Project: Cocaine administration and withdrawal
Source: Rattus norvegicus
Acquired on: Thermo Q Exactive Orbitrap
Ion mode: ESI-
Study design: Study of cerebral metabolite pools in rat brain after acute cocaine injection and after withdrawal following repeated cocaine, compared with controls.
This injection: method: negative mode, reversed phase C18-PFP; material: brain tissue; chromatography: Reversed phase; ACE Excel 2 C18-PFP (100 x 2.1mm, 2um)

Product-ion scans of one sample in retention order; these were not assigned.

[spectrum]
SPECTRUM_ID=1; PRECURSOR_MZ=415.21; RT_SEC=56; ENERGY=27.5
m/z,Height
142.98,0.13
160.97,0.10
178.89,1.00
218.04,0.80
219.14,0.07
221.10,0.28
235.15,0.10
253.05,0.09
323.06,0.11
340.70,0.17

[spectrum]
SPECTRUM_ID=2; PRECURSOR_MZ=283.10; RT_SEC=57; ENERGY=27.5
m/z,Height
150.89,1.00
152.01,0.04

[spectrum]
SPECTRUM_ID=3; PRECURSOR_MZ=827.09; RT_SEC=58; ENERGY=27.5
m/z,Height
323.02,1.00
341.08,0.13
502.90,0.59
545.27,0.27
587.13,0.46
604.86,0.23
664.99,0.99
707.31,0.31
749.19,0.51
767.04,0.18

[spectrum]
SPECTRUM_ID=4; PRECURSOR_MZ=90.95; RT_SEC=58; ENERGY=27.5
m/z,Height
59.01,0.07
70.88,0.10
88.98,0.05
90.96,1.00

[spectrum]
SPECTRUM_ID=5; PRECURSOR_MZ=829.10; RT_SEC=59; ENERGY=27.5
m/z,Height
323.13,0.42
502.91,0.47
504.06,0.19
545.17,0.17
586.96,0.27
605.00,0.22
664.98,1.00
666.04,0.47
749.07,0.15
750.09,0.15

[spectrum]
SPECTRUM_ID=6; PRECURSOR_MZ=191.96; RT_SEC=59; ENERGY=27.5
m/z,Height
148.16,1.00

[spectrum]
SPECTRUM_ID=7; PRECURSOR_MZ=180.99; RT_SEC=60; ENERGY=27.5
m/z,Height
121.95,0.04
136.34,0.01
137.22,0.06
137.92,0.70
138.97,0.04
181.02,1.00

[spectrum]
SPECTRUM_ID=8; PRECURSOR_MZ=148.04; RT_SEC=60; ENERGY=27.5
m/z,Height
104.02,0.01
119.03,0.05
120.05,0.05
130.11,0.01
147.99,1.00

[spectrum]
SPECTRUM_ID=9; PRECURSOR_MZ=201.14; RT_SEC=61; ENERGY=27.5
m/z,Height
73.96,0.31
114.03,0.03
131.08,0.04
140.93,0.02
155.95,1.00
157.03,0.21
158.15,0.02
169.94,0.10
183.20,0.13

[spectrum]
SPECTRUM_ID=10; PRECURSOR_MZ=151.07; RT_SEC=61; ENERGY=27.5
m/z,Height
50.14,0.33
99.89,0.34
123.03,0.01
136.00,0.03
150.89,1.00

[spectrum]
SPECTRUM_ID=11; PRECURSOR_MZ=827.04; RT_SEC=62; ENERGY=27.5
m/z,Height
341.07,0.12
383.25,0.07
443.04,0.08
485.27,0.05
503.03,0.61
587.05,0.14
665.10,1.00
707.34,0.12
748.99,0.35
767.14,0.19

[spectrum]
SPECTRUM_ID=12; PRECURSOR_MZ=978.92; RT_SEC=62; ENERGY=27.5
m/z,Height
323.24,0.04
485.02,0.02
502.90,0.02
545.36,0.03
664.98,0.15
749.20,0.05
767.24,0.07
826.98,1.00
961.19,0.02

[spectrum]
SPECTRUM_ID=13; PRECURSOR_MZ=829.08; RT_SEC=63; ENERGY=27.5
m/z,Height
323.14,0.15
340.90,0.10
502.88,0.46
504.09,0.12
586.88,0.15
664.99,1.00
666.16,0.29
749.05,0.22
750.17,0.11
766.94,0.17

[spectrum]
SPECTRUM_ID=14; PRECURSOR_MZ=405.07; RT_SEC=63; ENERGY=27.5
m/z,Height
151.01,1.00
272.67,0.05
282.80,0.09

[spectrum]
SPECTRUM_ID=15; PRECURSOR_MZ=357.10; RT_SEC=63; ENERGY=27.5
m/z,Height
277.06,1.00
278.09,0.13

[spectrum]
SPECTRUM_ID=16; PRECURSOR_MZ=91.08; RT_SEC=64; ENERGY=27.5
m/z,Height
59.05,0.07
70.97,0.12
88.87,0.05
90.96,1.00

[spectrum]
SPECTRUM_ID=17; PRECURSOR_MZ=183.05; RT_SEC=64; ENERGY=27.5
m/z,Height
164.91,1.00

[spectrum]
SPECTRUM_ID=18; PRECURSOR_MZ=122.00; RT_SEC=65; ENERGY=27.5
m/z,Height
77.96,0.09
121.94,1.00

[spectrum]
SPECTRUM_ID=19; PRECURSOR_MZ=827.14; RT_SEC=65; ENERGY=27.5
m/z,Height
341.05,0.23
424.86,0.07
503.18,0.58
545.25,0.18
587.16,0.15
604.87,0.23
665.01,1.00
707.33,0.20
749.13,0.31
767.12,0.20

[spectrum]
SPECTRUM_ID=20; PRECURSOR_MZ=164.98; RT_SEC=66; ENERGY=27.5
m/z,Height
120.98,0.08
136.91,0.90
138.01,0.07
148.95,0.08
164.96,1.00

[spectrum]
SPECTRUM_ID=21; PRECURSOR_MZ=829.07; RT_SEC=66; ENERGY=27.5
m/z,Height
340.97,0.11
503.06,0.48
504.11,0.14
587.18,0.10
604.88,0.11
665.05,1.00
666.04,0.43
748.96,0.17
749.97,0.12
767.00,0.15

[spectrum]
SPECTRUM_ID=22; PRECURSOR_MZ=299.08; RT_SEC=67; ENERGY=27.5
m/z,Height
166.99,1.00
168.04,0.03

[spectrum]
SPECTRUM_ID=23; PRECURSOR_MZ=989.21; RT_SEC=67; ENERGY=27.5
m/z,Height
323.05,0.24
502.76,0.13
587.04,0.09
665.13,0.44
707.35,0.13
749.28,0.13
766.89,0.10
827.13,1.00
869.31,0.10
911.19,0.07

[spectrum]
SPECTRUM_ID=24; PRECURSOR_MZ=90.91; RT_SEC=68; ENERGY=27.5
m/z,Height
59.04,0.05
70.96,0.07
88.91,0.05
90.88,1.00

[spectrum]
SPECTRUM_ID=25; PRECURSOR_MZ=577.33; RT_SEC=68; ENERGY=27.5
m/z,Height
178.86,0.17
221.05,0.15
300.04,0.08
323.18,0.05
340.97,0.23
383.16,1.00
384.28,0.09
397.23,0.46
415.16,0.13
443.08,0.08

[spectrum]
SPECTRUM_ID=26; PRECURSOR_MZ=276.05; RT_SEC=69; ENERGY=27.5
m/z,Height
101.00,0.42
113.97,0.38
142.88,0.07
155.96,0.06
160.99,0.86
186.01,1.00
215.97,0.16
230.99,0.04
257.07,0.02
258.17,0.11

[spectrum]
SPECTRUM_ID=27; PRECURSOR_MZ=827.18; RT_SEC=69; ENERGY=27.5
m/z,Height
443.02,0.12
485.06,0.30
502.97,0.63
545.19,0.20
587.04,0.16
604.96,0.18
665.00,0.69
749.12,1.00
767.03,0.20
809.18,0.43

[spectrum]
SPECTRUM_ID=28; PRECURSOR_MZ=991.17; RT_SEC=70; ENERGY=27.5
m/z,Height
485.23,0.53
486.19,0.41
606.05,0.15
664.98,0.24
665.98,0.43
750.09,0.18
827.20,0.34
828.09,1.00
870.35,0.11
912.19,0.32

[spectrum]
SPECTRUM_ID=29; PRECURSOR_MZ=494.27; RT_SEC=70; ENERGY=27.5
m/z,Height
160.95,1.00
227.93,0.11
275.95,0.09
277.21,0.07
308.90,0.09
434.21,0.59
449.25,0.14
455.17,0.47
464.04,0.57
485.11,0.54

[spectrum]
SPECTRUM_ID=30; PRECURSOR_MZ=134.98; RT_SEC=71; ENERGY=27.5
m/z,Height
91.00,0.04
92.07,0.05
134.95,1.00

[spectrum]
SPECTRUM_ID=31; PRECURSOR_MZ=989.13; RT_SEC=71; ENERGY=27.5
m/z,Height
485.16,0.34
503.00,0.16
545.21,0.08
605.09,0.25
665.13,1.00
749.05,0.27
766.95,0.14
827.08,0.88
911.11,0.26
929.09,0.10

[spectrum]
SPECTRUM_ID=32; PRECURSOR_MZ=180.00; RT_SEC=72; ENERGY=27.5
m/z,Height
92.97,0.10
118.97,0.11
136.16,0.11
163.02,1.00
180.09,0.20

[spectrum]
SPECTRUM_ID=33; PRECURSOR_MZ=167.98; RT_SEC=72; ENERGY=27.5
m/z,Height
123.09,0.03
124.05,1.00
147.96,0.78
148.92,0.02
168.09,0.04

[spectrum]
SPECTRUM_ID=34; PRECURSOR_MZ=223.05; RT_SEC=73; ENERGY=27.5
m/z,Height
205.22,0.45
205.97,1.00

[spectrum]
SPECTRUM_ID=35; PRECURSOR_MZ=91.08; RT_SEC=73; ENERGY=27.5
m/z,Height
59.01,0.05
70.90,0.09
89.03,0.04
90.93,1.00

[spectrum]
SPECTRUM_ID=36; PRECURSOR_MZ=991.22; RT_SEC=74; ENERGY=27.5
m/z,Height
485.15,0.33
486.12,0.25
605.98,0.17
665.04,0.44
666.05,0.77
750.03,0.24
827.03,0.27
828.02,1.00
912.07,0.40
930.10,0.16

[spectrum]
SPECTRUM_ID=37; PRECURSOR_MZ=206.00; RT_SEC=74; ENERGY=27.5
m/z,Height
108.01,0.07
144.06,0.02
161.94,1.00
188.00,0.66

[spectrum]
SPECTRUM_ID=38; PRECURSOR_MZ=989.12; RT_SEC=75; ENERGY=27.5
m/z,Height
383.17,0.09
485.16,0.74
604.98,0.22
664.96,0.67
707.30,0.10
749.13,0.24
767.01,0.09
826.99,1.00
869.26,0.10
911.04,0.26

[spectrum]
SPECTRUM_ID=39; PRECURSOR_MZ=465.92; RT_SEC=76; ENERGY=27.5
m/z,Height
144.04,0.02
146.89,0.02
162.02,0.06
188.06,0.07
205.25,0.10
206.03,0.29
223.03,1.00

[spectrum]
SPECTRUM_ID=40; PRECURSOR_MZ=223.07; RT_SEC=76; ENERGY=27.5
m/z,Height
205.10,0.28
205.99,1.00

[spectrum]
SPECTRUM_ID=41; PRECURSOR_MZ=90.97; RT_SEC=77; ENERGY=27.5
m/z,Height
58.89,0.09
70.95,0.09
88.95,0.04
90.93,1.00

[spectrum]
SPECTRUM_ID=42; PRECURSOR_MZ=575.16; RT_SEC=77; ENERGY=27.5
m/z,Height
221.16,0.02
325.25,0.04
494.18,0.64
502.97,0.03
515.26,0.40
530.38,0.06
536.21,1.00
539.22,0.09
545.18,0.93
557.55,0.04

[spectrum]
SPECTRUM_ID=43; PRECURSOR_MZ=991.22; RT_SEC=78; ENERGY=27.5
m/z,Height
604.90,0.24
665.05,0.71
666.07,0.77
749.08,0.29
750.00,0.34
768.05,0.20
827.12,0.57
828.13,1.00
912.24,0.43
972.22,0.23

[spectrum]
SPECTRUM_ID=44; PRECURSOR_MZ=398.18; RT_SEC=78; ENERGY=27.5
m/z,Height
174.98,0.04
218.04,1.00
219.11,0.12

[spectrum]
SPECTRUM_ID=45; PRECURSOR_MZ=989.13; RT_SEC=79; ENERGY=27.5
m/z,Height
604.62,0.20
605.22,0.11
646.97,0.09
664.96,0.78
749.13,0.27
766.84,0.13
827.05,1.00
910.81,0.11
911.42,0.16
929.08,0.15

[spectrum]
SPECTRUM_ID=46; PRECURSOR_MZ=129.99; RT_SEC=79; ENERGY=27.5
m/z,Height
130.08,1.00

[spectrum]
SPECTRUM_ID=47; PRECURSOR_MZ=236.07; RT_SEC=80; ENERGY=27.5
m/z,Height
191.98,1.00

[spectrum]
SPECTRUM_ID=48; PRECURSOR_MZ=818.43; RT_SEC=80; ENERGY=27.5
m/z,Height
626.11,0.05
656.27,0.23
677.36,0.20
698.17,0.13
707.18,0.16
737.19,1.00
758.34,0.78
779.17,0.78
779.92,0.06
788.13,0.53

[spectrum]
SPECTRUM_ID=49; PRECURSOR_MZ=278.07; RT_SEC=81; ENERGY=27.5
m/z,Height
101.00,0.06
116.01,0.13
158.15,0.06
160.99,0.09
187.98,1.00
200.03,0.03
206.04,0.02
218.04,0.11
230.06,0.46
259.99,0.12

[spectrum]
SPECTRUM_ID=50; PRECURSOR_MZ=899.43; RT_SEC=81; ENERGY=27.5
m/z,Height
698.45,0.09
707.30,0.07
737.24,0.37
758.34,0.27
779.25,0.25
788.13,0.14
818.28,1.00
839.45,0.73
860.41,0.85
869.18,0.36

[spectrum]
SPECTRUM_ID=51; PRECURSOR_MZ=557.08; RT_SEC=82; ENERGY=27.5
m/z,Height
188.05,0.12
230.18,0.05
278.01,1.00

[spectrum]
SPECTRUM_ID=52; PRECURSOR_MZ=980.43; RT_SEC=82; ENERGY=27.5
m/z,Height
728.28,0.07
779.35,0.15
818.20,0.49
839.31,0.29
860.17,0.25
869.16,0.23
899.31,1.00
920.39,0.40
941.25,0.49
950.18,0.25

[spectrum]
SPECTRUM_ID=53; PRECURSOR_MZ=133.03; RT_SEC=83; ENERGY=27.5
m/z,Height
59.04,0.01
84.99,0.01
87.09,0.01
89.03,0.01
115.06,0.01
116.12,0.01
133.23,1.00

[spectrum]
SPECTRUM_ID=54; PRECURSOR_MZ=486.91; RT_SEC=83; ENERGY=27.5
m/z,Height
200.13,0.03
243.04,1.00

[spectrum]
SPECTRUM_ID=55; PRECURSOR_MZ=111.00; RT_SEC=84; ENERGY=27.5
m/z,Height
111.08,1.00

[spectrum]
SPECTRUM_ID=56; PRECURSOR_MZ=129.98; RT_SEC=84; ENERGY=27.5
m/z,Height
130.14,1.00

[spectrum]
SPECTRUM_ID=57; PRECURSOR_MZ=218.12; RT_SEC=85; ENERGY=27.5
m/z,Height
87.97,1.00
146.02,0.07

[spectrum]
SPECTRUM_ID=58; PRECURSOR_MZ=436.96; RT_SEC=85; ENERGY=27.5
m/z,Height
218.09,1.00

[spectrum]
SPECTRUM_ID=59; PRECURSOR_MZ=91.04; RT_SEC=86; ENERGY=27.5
m/z,Height
58.96,0.07
70.95,0.08
88.91,0.04
90.95,1.00

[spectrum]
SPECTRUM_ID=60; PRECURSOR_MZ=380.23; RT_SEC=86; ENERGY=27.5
m/z,Height
219.05,0.02
234.08,0.13
251.15,0.10
362.20,1.00
363.21,0.22

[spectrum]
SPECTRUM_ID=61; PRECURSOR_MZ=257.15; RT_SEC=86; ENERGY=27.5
m/z,Height
124.97,1.00

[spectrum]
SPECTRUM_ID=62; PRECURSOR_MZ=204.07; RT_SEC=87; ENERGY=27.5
m/z,Height
159.97,1.00
161.05,0.08

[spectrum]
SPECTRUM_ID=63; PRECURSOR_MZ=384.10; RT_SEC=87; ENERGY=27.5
m/z,Height
128.92,0.08
134.86,1.00
135.95,0.03
176.06,0.17
187.92,0.26
247.99,0.69
249.09,0.04
254.09,0.12
283.01,0.05

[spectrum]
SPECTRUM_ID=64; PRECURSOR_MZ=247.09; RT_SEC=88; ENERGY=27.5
m/z,Height
117.91,1.00
127.92,0.55

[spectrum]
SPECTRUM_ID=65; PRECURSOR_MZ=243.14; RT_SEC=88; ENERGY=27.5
m/z,Height
156.02,0.03
180.06,0.06
198.03,1.00
199.07,0.05
200.16,0.03
201.19,0.14
226.19,0.03

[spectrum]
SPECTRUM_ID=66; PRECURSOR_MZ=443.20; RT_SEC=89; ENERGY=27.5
m/z,Height
326.10,0.87
327.12,0.14
355.19,0.12
357.21,0.26
381.23,0.50
399.22,0.65
400.33,0.20
401.14,1.00
402.24,0.23
425.06,0.25

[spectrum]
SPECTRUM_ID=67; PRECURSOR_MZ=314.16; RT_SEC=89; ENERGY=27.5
m/z,Height
151.99,1.00

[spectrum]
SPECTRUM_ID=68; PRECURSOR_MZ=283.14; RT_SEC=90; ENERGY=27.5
m/z,Height
96.94,1.00
149.93,0.04
173.91,0.10
203.12,0.50
204.15,0.06
265.04,0.04
266.23,0.02

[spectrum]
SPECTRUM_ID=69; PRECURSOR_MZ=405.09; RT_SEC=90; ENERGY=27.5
m/z,Height
183.04,0.53
220.12,0.19
225.05,1.00
274.75,0.43
293.11,0.44
333.28,0.26
360.26,0.64
362.13,0.34
385.93,0.26
387.22,0.47

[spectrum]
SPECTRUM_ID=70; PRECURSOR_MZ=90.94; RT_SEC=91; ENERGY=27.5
m/z,Height
59.06,0.06
70.94,0.10
88.92,0.04
90.94,1.00

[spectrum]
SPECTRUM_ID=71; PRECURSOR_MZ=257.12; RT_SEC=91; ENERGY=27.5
m/z,Height
151.94,0.07
167.01,1.00
168.08,0.08
209.02,0.05
216.08,0.03

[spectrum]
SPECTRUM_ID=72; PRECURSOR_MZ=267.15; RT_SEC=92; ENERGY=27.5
m/z,Height
135.07,1.00

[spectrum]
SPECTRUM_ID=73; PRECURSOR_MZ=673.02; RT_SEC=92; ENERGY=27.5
m/z,Height
266.99,0.77
405.06,1.00

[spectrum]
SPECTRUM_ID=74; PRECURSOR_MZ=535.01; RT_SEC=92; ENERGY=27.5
m/z,Height
267.16,1.00

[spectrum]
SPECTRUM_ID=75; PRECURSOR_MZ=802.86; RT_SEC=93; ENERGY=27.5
m/z,Height
267.16,0.54
534.93,1.00

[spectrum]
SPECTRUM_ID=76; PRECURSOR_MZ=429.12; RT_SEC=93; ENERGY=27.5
m/z,Height
134.96,1.00

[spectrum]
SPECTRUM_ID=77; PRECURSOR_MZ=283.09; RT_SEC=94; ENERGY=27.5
m/z,Height
150.93,1.00
151.96,0.03

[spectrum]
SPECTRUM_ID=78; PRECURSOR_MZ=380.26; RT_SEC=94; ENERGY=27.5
m/z,Height
146.11,0.03
199.98,0.03
263.12,0.05
290.07,0.03
308.18,1.00
309.14,0.14
362.10,0.20
363.17,0.03

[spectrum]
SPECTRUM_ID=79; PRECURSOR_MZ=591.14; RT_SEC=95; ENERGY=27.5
m/z,Height
221.14,0.15
282.02,0.17
308.31,0.29
455.14,1.00
456.07,0.17
458.13,0.20
530.94,0.38
531.86,0.14
549.15,0.45
571.97,0.16

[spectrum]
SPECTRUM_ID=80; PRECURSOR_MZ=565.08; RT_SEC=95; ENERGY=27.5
m/z,Height
282.16,1.00

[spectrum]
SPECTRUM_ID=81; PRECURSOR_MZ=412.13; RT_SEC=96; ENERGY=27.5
m/z,Height
128.00,0.06
134.92,0.30
282.98,1.00
283.99,0.02

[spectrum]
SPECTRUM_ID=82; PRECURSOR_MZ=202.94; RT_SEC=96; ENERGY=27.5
m/z,Height
96.94,0.03
121.00,0.04
122.98,0.54
124.06,0.05
159.99,0.03
172.93,1.00
174.00,0.08
203.06,0.07

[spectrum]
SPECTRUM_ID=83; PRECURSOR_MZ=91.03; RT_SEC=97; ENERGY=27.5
m/z,Height
58.96,0.07
71.02,0.08
88.98,0.04
90.92,1.00

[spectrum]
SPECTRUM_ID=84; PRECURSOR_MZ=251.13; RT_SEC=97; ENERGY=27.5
m/z,Height
134.91,1.00
136.11,0.06
160.97,0.05
232.91,0.03

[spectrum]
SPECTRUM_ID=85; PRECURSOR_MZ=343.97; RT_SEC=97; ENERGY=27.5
m/z,Height
151.14,0.02
190.01,0.29
233.86,0.06
258.03,0.04
282.03,0.18
285.05,0.08
300.09,1.00
302.22,0.15
303.11,0.02
326.12,0.09

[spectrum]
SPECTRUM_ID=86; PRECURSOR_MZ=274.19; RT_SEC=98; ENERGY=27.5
m/z,Height
173.13,0.11
230.03,1.00
231.20,0.04

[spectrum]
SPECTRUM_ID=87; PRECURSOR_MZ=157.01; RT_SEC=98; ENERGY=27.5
m/z,Height
115.08,1.00
157.08,0.40

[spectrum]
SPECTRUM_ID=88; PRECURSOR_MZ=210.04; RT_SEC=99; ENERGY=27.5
m/z,Height
191.97,1.00

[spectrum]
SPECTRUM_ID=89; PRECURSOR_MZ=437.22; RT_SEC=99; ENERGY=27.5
m/z,Height
127.98,0.08
241.09,0.04
275.18,0.04
290.19,0.06
308.20,0.25
309.14,0.04
362.14,0.29
363.23,0.04
419.16,1.00
420.21,0.21

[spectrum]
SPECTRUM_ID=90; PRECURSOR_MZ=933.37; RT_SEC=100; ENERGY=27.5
m/z,Height
743.31,0.06
744.41,0.02
761.30,0.03
841.41,0.02
897.41,0.04
898.36,0.03
915.31,1.00
916.26,0.38

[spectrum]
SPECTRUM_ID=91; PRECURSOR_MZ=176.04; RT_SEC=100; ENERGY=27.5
m/z,Height
130.97,0.01
132.01,0.01
133.13,0.01
147.13,0.02
148.02,0.08
149.15,0.01
156.93,0.01
175.91,1.00

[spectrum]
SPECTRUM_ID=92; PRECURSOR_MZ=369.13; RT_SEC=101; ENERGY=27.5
m/z,Height
180.98,0.17
199.10,0.56
202.03,0.57
211.19,0.12
243.07,0.55
249.11,0.19
261.02,0.46
271.20,0.19
279.11,0.17
352.12,1.00

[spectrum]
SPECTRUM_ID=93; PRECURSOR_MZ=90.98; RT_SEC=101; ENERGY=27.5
m/z,Height
58.99,0.07
70.87,0.10
88.87,0.04
91.03,1.00

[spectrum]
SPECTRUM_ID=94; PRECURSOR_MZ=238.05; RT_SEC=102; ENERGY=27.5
m/z,Height
194.04,1.00

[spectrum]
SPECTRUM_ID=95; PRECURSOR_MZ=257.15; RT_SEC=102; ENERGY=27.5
m/z,Height
99.96,0.15
125.05,0.68
137.14,0.07
138.97,0.09
167.03,0.15
194.18,0.10
196.08,0.34
214.13,0.23
238.07,0.37
240.14,1.00

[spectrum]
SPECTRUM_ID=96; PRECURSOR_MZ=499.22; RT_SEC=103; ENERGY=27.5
m/z,Height
179.01,0.04
210.15,0.03
225.98,0.15
238.00,0.03
254.04,0.09
272.02,1.00

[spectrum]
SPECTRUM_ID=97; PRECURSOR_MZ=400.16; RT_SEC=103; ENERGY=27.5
m/z,Height
194.09,0.64
238.03,0.02
356.14,1.00
382.06,0.02

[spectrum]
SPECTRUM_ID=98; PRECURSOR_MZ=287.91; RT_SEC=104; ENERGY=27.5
m/z,Height
207.98,1.00
209.03,0.07

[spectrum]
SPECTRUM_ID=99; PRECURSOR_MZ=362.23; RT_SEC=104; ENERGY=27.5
m/z,Height
127.06,0.03
180.09,0.12
190.05,0.12
216.08,0.02
233.97,1.00
235.14,0.11
238.06,0.08
256.06,0.03
273.16,0.02
344.10,0.02

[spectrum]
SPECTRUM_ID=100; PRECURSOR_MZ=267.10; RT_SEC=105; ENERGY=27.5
m/z,Height
194.00,0.06
206.00,0.62
207.05,0.04
223.04,0.15
249.95,1.00
251.08,0.07
